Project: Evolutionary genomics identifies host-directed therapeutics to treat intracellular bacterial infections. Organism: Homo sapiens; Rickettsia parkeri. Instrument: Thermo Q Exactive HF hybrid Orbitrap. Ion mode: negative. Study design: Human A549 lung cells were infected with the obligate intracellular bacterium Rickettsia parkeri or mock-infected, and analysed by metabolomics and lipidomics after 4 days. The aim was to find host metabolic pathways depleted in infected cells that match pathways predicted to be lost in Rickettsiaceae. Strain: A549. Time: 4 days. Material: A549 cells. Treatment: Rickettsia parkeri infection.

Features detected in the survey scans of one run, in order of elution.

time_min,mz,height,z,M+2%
6.26,858.6235,1.3e6,1,16
6.26,552.5003,4.1e5,-,-
6.27,788.6000,1.5e6,1,-
6.27,1550.2108,1.1e6,1,47
6.27,1537.2019,7.3e5,1,18
6.27,589.4675,2.0e5,-,-
6.28,591.4639,1.5e6,1,10
6.28,793.6070,8.7e5,-,-
6.28,730.5764,7.9e5,-,-
6.28,1496.1433,6.7e5,1,-
6.28,1492.9266,2.4e5,-,-
6.29,896.6408,9.4e5,1,-
6.29,1536.1980,7.3e5,-,-
6.29,588.4642,4.5e5,-,-
6.29,883.6278,3.7e5,-,-
6.29,1135.7621,2.5e5,-,-
6.29,886.6172,2.4e5,-,-
6.29,808.3892,2.0e5,-,-
6.29,1574.2091,1.8e5,1,-
6.30,704.5250,3.3e5,-,-
6.30,782.3736,2.6e5,-,-
6.30,794.3736,2.6e5,-,-
6.30,873.6043,1.7e5,-,-
6.31,1576.2232,4.9e5,1,48
6.31,610.5423,6.6e5,1,-
6.31,596.5252,4.9e5,1,-
6.31,762.5455,4.0e5,-,-
6.31,1136.2651,3.7e5,1,-
6.31,906.6363,3.4e5,-,-
6.31,760.5141,3.4e5,-,-
6.31,1562.2099,3.3e5,1,43
6.31,802.5619,3.1e5,-,-
6.31,768.3576,2.9e5,-,-
6.31,1509.0633,1.9e5,2,-
6.32,674.5140,1.3e6,1,-
6.32,780.5562,9.6e5,1,19
6.32,762.9635,2.5e5,2,-
6.32,908.6410,2.3e5,-,-
6.32,837.6145,2.1e5,-,-
6.32,815.5642,2.0e5,-,-
